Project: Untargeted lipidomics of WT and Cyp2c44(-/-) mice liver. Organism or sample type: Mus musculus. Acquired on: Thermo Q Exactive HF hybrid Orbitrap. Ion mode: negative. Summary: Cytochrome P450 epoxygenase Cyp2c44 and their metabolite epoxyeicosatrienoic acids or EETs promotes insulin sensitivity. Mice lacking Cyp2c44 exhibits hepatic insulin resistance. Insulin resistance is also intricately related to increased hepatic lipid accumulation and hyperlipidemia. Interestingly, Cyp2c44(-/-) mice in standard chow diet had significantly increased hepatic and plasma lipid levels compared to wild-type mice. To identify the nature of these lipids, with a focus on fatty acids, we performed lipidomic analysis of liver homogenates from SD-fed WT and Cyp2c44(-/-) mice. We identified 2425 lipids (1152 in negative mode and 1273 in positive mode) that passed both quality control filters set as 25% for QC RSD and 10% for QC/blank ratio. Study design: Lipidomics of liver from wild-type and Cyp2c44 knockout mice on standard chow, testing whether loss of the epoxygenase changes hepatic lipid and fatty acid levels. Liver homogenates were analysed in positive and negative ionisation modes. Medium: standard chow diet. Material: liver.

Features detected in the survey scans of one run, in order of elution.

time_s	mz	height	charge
560	875.8040	1.1e5	-
560	759.7246	1.1e5	-
560	933.7395	1.0e5	-
561	978.7545	7.1e5	-
561	847.8131	6.5e5	1
561	826.6348	6.2e5	1
561	833.7970	6.1e5	1
561	607.6049	4.7e5	1
561	861.8263	4.6e5	-
561	714.6264	2.5e5	1
561	1467.2848	2.1e5	-
561	1493.2970	2.0e5	-
561	1036.7711	1.8e5	-
561	633.6204	1.2e5	-
561	729.7137	1.1e5	-
561	876.8103	1.0e5	-
562	214.9237	8.9e5	-
562	927.6794	7.2e5	1
562	1543.9656	5.8e5	1
562	215.1743	4.7e5	-
562	904.7140	1.9e5	1
563	799.6667	1.4e6	1
563	1054.7857	9.2e5	1
563	849.6630	8.1e5	1
563	214.9303	8.0e5	-
563	831.8195	5.5e5	1
563	829.8030	5.2e5	1
563	215.1809	4.1e5	-
563	650.6101	2.7e5	-
563	1009.7496	2.4e5	-
563	724.6465	1.9e5	1
564	709.6097	8.2e5	-
564	693.5666	7.9e5	-
564	718.6368	3.8e5	-
564	300.9639	3.6e5	-
564	736.6464	1.7e5	-
565	771.6394	1.4e6	1
565	1481.3002	1.2e6	-
565	693.5524	9.8e5	-
565	670.5813	5.7e5	-
565	887.8447	5.1e5	1
565	728.6409	4.8e5	1
565	1393.9172	2.6e5	1
565	901.7115	1.2e5	-
565	649.6158	1.1e5	-
565	900.7078	1.1e5	-
567	620.5954	1.5e6	-
567	1469.9509	1.5e6	1
567	734.5916	1.2e6	1
567	1004.7703	1.2e6	1
567	1419.9355	1.1e6	1
567	1030.7849	1.0e6	1
567	667.5544	6.4e5	-
567	1443.9348	2.6e5	1
567	1495.3157	2.3e5	-
567	843.8192	1.7e5	1
568	803.7872	1.1e6	1
568	1545.9818	7.4e5	1
568	805.7633	7.0e5	1
568	747.4800	6.0e5	2
568	784.6231	4.2e5	-
568	757.7447	4.2e5	-
568	929.8945	3.1e5	1
568	931.8679	2.7e5	-
568	1519.9647	2.1e5	1
568	223.0285	1.9e5	-
568	902.8605	1.7e5	-
568	664.6257	1.7e5	-
568	231.9317	1.5e5	-
568	887.5615	1.0e5	-
569	916.7025	1.3e6	1
569	1521.9809	9.7e5	1
569	786.6380	7.2e5	-
569	859.8501	7.2e5	1
569	980.7707	6.8e5	-
569	1433.9516	5.7e5	1
569	857.8341	5.7e5	1
569	775.7911	5.0e5	1
569	889.8614	4.6e5	1
569	738.6631	4.3e5	-
569	745.7451	4.0e5	1
569	891.6903	3.9e5	-
569	1012.7731	3.5e5	-
569	915.8766	2.8e5	1
569	535.5464	1.9e5	-
569	987.9373	1.8e5	1
569	946.8899	1.6e5	-
569	973.9167	1.5e5	-
569	902.7288	1.3e5	-
569	955.9077	1.3e5	-
569	845.8362	1.2e5	-
569	549.5623	1.2e5	-
569	827.5645	1.1e5	-
569	831.7775	1.1e5	-
569	675.6667	1.0e5	-
570	1317.2465	1.1e6	-
570	773.7758	1.0e6	1
570	634.6110	6.0e5	-
570	871.8497	4.9e5	1
570	875.8435	4.8e5	1
570	748.6081	4.7e5	-
570	671.5906	3.8e5	-
570	828.6507	3.1e5	1
570	672.5904	3.0e5	-
570	1369.9146	2.7e5	1
570	735.4793	2.6e5	2
570	1057.8060	1.9e5	-
570	621.6217	1.6e5	-
570	1014.7900	1.4e5	-
570	1037.7801	1.4e5	-
571	678.6415	2.7e5	-
571	1042.2920	2.7e5	-
571	1042.7906	1.4e5	-
572	361.9914	4.1e5	-
572	1447.7539	3.9e5	1
572	1448.1800	3.5e5	1
572	362.2421	3.3e5	-
572	887.7246	3.3e5	1
572	362.0059	2.1e5	-
572	362.2566	1.8e5	-
574	736.4865	3.5e5	2
575	831.8179	1.2e6	1
575	683.6404	9.0e5	1
575	720.6508	8.4e5	1
575	1048.2990	4.5e5	1
575	726.6635	3.9e5	1
575	1524.9969	3.9e5	1
575	652.6246	2.7e5	1
575	1032.8017	1.9e5	1
576	1435.9676	1.4e6	1
576	684.6083	1.2e6	1
576	648.6267	9.7e5	-
576	762.6227	8.1e5	1
576	690.1091	7.7e5	-
576	699.2069	7.2e5	-
576	845.8346	6.6e5	1
576	694.2983	6.0e5	1
576	694.9922	4.3e5	-
576	799.7915	4.1e5	1
576	773.7754	3.4e5	1
576	1409.9540	3.3e5	1
576	695.5819	3.2e5	-
576	1461.9805	2.8e5	1
576	929.8896	2.7e5	1
576	635.6343	2.2e5	1
576	915.8761	2.1e5	1
576	1049.8037	2.0e5	2
576	694.9551	1.9e5	-
576	857.8344	1.9e5	-
576	889.8614	1.6e5	-
576	973.9157	1.5e5	1
576	987.9335	1.4e5	-
576	958.9256	1.4e5	-
576	885.8649	1.3e5	-
576	1029.9838	1.2e5	1
576	761.7776	1.2e5	-
576	945.8798	1.2e5	1
577	847.8098	6.0e5	1
577	787.7905	3.4e5	1
577	917.8869	2.5e5	1
577	817.8390	2.4e5	1
577	931.9100	2.4e5	1
577	1371.9318	1.6e5	1
578	1397.9503	1.5e6	1
578	815.8232	4.9e5	1
578	737.4951	3.9e5	2
578	711.4785	3.2e5	2
578	666.6406	3.0e5	1
578	362.4952	3.0e5	2
578	1450.1945	2.9e5	1
578	1449.7679	2.7e5	1
578	362.7461	2.7e5	-
578	362.5098	1.6e5	2
578	362.7605	1.4e5	-
578	1450.2583	1.1e5	2
579	901.8985	6.2e5	1
579	913.8970	5.9e5	1
579	915.9143	5.4e5	1
579	899.8803	3.6e5	1
579	740.6784	2.6e5	1
579	649.6516	1.9e5	1
579	699.6584	1.1e5	-
581	873.8664	1.1e6	1
581	1437.9833	7.8e5	1
581	1502.0067	7.7e5	1
581	971.9408	3.5e5	1
581	677.6818	3.0e5	1
581	829.8396	2.8e5	1
581	577.5925	2.5e5	1
581	1527.0173	2.0e5	1
581	957.9245	1.8e5	-
581	927.9131	1.6e5	1
581	591.6089	1.6e5	1
581	663.6662	1.6e5	1
581	943.9027	1.4e5	-
581	223.0286	1.2e5	-
582	1463.9975	5.5e5	1
582	1411.9680	3.8e5	1
582	680.6567	3.4e5	-
582	239.0600	3.1e5	-
